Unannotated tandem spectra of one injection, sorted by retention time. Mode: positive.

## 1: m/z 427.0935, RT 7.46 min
70.0658:23 97.0257:23 100.0231:23 112.0338:11 113.0341:11 114.0613:23 120.9533:11 120.9642:11 130.0590:23 131.9924:11 136.0609:96 137.0676:34 147.0652:23 147.0738:34 149.0332:23 151.9829:11 162.0196:23 171.0771:57 178.0015:23 184.0591:23 200.9351:100 203.0401:56 203.0641:23 216.9856:34 234.9972:34 249.0570:45 249.0747:23 267.0545:23 296.9567:34 306.0651:45 324.0645:45 328.9957:23 329.0186:34 347.0034:23 347.0323:83 347.0584:23

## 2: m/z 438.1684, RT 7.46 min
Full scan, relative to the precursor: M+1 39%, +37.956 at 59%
60.0427:33 70.0682:33 84.0444:67 89.0562:33 97.0243:33 98.0597:33 126.0534:100 127.0335:33 133.0860:67 133.0957:33 144.0543:33 144.0678:33 148.0604:67 186.0816:67 186.0912:33 204.0766:33 216.1357:33 217.0767:67 276.1649:67 276.1835:67 356.1727:33 384.1608:33

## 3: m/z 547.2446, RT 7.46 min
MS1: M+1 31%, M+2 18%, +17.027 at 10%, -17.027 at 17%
70.0600:5 175.1167:5 259.1409:5 276.1252:5 276.1462:9 355.1100:5 503.2057:5 517.2223:5 545.2520:5 547.2521:100

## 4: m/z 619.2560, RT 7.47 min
70.0635:22 104.0513:11 288.1003:11 316.1051:100 316.1251:45 387.1467:77 473.1700:11 473.2006:11 486.2192:22

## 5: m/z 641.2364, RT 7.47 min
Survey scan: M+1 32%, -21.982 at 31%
97.0229:3 141.0962:3 204.0786:3 397.1672:3 397.1896:6 480.1865:3 504.2087:3 508.1764:3 508.2018:6 508.2176:3 526.1868:3 526.2512:3 573.3212:3 623.2067:3 623.2664:3 641.2367:100

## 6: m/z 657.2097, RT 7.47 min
71.0645:7 212.1014:7 413.1303:7 415.1550:7 524.1387:7 525.1880:7 640.2016:7 641.2118:7 657.2089:100

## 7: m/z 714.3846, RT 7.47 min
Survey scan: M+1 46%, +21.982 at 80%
657.2485:100

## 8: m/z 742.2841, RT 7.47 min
70.0647:50 426.9887:50 724.2535:100 739.9257:50

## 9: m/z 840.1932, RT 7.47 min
668.0171:4 681.1927:8 711.1079:4 711.1417:8 711.1678:4 711.1904:4 742.2592:4 796.2302:8 796.2579:4 840.1880:100

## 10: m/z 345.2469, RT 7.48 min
58.0634:45 70.0670:75 73.0829:30 84.0548:45 84.0767:30 85.0575:15 86.0570:15 97.0271:15 98.9830:45 100.0498:15 100.0709:45 112.0859:15 114.0538:45 114.0598:15 127.0873:30 128.0682:15 129.0992:45 130.0878:15 136.0527:15 142.0844:15 157.1399:15 161.1212:15 171.1158:15 171.1488:100 173.0864:15 173.1012:30 185.1072:15 189.0917:15 196.0629:30 197.0972:30 213.0685:15 213.0910:30 217.1181:60 217.1326:30 217.1533:30 345.2466:60

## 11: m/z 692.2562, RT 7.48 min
70.0611:67 112.0561:100 127.0858:33 368.0018:33 368.0261:67 368.0395:33 369.0080:33 546.1777:33 572.2283:33 599.2812:33 690.0751:33

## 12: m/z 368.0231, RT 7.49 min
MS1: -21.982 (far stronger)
70.0576:25 70.0670:75 101.0544:25 110.0702:75 124.9326:50 124.9436:25 134.0294:25 138.0680:25 142.9449:100 156.0057:25 156.0232:25 156.0741:75 156.0864:25 167.9996:25 231.0908:25 235.1178:25 253.1026:50 253.1160:25 256.9805:100 266.0724:50 332.1381:25

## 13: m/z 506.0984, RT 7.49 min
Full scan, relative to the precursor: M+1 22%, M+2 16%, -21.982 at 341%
194.0629:5 296.0879:9 362.0335:14 377.0548:5 403.0698:18 403.0895:14 449.0589:14 449.0827:5 504.4893:5 506.0940:100

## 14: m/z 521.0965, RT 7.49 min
70.0693:8 221.0511:8 233.0087:8 241.1285:8 247.9979:15 260.0623:8 278.0712:15 279.0398:8 296.0758:8 317.0425:8 335.0254:8 344.0230:8 362.0415:15 362.0576:8 377.0085:8 392.0364:30 392.0559:54 392.1088:8 403.0529:8 449.1185:8 503.0668:8 503.2339:8 521.0963:100

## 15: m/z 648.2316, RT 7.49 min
112.0516:15 113.0475:4 113.0579:4 114.0597:8 229.0744:4 316.0949:4 317.1101:4 324.0390:4 324.0694:15 325.0542:8 344.0934:4 344.1064:8 346.0250:8 415.1319:4 425.9931:4 472.1647:12 502.1406:4 502.1753:8 502.1942:4 543.1734:4 544.1957:4 550.6068:4 620.9528:4 646.2278:4 648.2405:100

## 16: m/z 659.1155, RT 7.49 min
368.0151:100 584.1555:7

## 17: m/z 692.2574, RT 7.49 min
70.0623:33 346.0224:33 346.0485:33 347.0609:33 367.9989:33 368.0178:100 368.0447:33 369.0267:100 369.0456:33 572.2011:33 579.9957:33

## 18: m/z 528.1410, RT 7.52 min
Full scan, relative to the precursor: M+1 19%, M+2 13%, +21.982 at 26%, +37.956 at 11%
171.0737:40 173.0959:40 177.0319:40 191.1089:20 203.0404:20 203.0564:20 204.0849:20 205.0557:20 208.9984:20 229.0663:20 235.0083:20 235.0213:20 247.0654:20 318.1149:20 332.0900:20 348.0597:20 350.0970:40 381.0746:80 381.1103:60 384.1008:20 427.0706:20 427.1026:20 510.1114:20 510.1399:40 528.1362:100

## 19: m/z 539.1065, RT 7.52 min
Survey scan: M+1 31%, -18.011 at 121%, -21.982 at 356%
167.0450:8 201.0589:8 232.9877:8 247.0875:8 282.0413:8 377.0365:8 401.0503:8 401.0812:8 419.0731:100 431.0555:8 436.0882:8 503.0710:8 521.0780:8 539.1014:39

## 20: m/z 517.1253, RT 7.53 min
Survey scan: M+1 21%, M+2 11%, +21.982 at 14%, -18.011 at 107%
97.0299:19 100.0287:9 112.0472:9 127.0399:9 130.0494:19 141.0695:9 145.0494:9 157.0659:14 177.0373:29 179.0492:35 187.0740:14 203.0441:14 208.9981:14 209.0103:9 211.0243:29 219.0481:9 221.0555:9 223.0804:25 235.0145:14 235.0318:9 243.0528:9 253.0805:41 255.0291:9 255.0448:36 271.0930:14 285.0437:14 287.0662:14 289.1007:14 303.0733:19 355.0704:100 397.0721:32 397.0889:49 433.0821:14 463.1065:14 481.1109:24 481.1294:14

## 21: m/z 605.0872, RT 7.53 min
150.0574:8 168.0616:8 186.0778:33 204.0867:41 224.0554:8 312.9228:8 330.9460:16 344.9987:16 348.0566:8 362.9943:16 388.1290:8 399.9446:8 426.9917:16 442.9577:100 442.9873:41 443.0110:8 474.9447:8

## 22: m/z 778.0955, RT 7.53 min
212.0421:100 616.0292:8 616.0676:5

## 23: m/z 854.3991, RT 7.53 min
212.0381:100 448.9521:50 449.9650:100

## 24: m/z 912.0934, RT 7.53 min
212.0401:15 346.0357:100 346.0671:15 426.9801:15 427.0063:15 508.0657:29 508.0974:29 670.0637:15 670.1073:15 750.0169:73 750.0400:73 854.4474:15

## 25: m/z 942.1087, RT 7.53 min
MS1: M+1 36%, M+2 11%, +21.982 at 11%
136.0626:7 250.0893:1 289.0123:1 307.0296:1 330.0595:9 403.0419:1 403.0814:1 501.0018:1 501.0238:1 556.1077:2 556.1342:1 595.0233:1 613.0404:5 636.0627:1 636.0911:1 693.0168:2 693.0427:1 771.0437:1 789.0499:4 789.0775:3 807.0403:2 807.0682:1 807.0842:1 924.0665:2 924.1092:2 924.1434:2 939.1122:1 939.1682:2 939.1854:1 942.1204:100

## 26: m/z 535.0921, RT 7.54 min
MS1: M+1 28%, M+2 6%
90.0495:4 97.0230:4 97.0313:4 112.0502:100 114.0598:13 132.0683:4 136.0462:4 194.0278:4 195.0136:4 212.0340:34 226.0644:4 228.1036:9 324.0469:17 324.0671:22 332.1460:4 437.1711:4 535.0984:4

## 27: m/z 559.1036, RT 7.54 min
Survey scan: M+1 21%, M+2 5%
136.0626:36 348.0776:100

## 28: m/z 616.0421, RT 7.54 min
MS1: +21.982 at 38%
112.0532:6 212.0421:100

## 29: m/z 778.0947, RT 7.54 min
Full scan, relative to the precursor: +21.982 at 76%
212.0442:100 616.0258:11 616.0502:6

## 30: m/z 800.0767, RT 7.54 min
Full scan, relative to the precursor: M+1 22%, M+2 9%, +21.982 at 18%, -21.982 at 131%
154.0584:8 212.0442:8 212.0565:8 216.0056:16 234.0117:8 396.0675:12 396.0871:12 426.9859:100 506.9514:8 558.0645:8 589.0057:12 589.0364:19 589.0671:19 638.0312:48 638.0525:19

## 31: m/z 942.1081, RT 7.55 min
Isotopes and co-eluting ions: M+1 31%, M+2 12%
136.0577:6 289.0242:1 330.0416:7 330.0569:9 421.0800:1 501.0269:1 556.0911:1 556.1143:1 556.1408:1 595.0233:1 595.0679:1 613.0648:3 636.1017:1 692.9908:1 693.0500:1 788.9946:2 789.0617:3 789.1012:1 807.0084:1 807.0803:2 807.1122:1 924.0707:2 924.1135:2 924.1348:1 939.1295:1 939.1553:1 939.1768:1 939.2371:1 942.1204:100

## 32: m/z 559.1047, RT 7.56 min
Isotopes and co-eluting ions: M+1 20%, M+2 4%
136.0577:50 348.0698:100

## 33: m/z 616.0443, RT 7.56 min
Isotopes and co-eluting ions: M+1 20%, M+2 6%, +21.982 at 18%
212.0421:100

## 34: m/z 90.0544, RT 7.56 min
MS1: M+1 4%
44.0495:100

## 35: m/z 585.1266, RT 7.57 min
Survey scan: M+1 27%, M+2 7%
97.0327:69 98.0291:32 132.0812:7 177.0018:6 212.0442:100 227.0606:6 228.0654:6 228.0760:6 274.9776:9 275.9618:4 292.9771:6 307.0272:6 308.0326:11 405.0106:22 406.0095:30 423.0720:4

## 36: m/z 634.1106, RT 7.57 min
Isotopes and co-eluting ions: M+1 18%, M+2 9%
212.0462:100 423.0778:19

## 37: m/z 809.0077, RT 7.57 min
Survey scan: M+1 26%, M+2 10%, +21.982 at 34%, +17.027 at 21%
97.0244:37 227.0670:8 274.9636:10 292.9963:6 307.0420:17 405.0078:100 484.9343:6 484.9745:26 501.0332:6 711.0294:6 809.0176:15

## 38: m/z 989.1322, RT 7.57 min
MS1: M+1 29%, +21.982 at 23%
132.0732:4 212.0421:38 343.1064:6 374.0786:4 405.0643:6 423.0778:100 585.1277:17 616.0467:28 778.0793:4 827.1036:12

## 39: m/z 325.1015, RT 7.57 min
44.0495:18 90.0523:59 97.0272:42 113.0327:10 114.0659:28 132.0764:100 212.0566:10

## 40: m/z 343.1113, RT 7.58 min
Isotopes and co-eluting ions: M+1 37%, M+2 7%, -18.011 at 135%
72.0810:4 90.0523:23 132.0748:100

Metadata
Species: Homo sapiens
MS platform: ABI Sciex 6600 TripleTOF
Study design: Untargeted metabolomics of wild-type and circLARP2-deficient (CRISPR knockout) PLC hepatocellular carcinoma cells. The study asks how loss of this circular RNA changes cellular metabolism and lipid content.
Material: Cultured cells
Strain: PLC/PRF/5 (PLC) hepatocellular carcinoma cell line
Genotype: circLARP2 knockout
Run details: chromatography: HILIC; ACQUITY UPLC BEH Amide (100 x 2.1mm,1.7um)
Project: A Mammalian Conserved Circular RNA CircLARP2 Regulates Hepatocellular Carcinoma Metastasis and Lipid Metabolism (Part 1)
Accession: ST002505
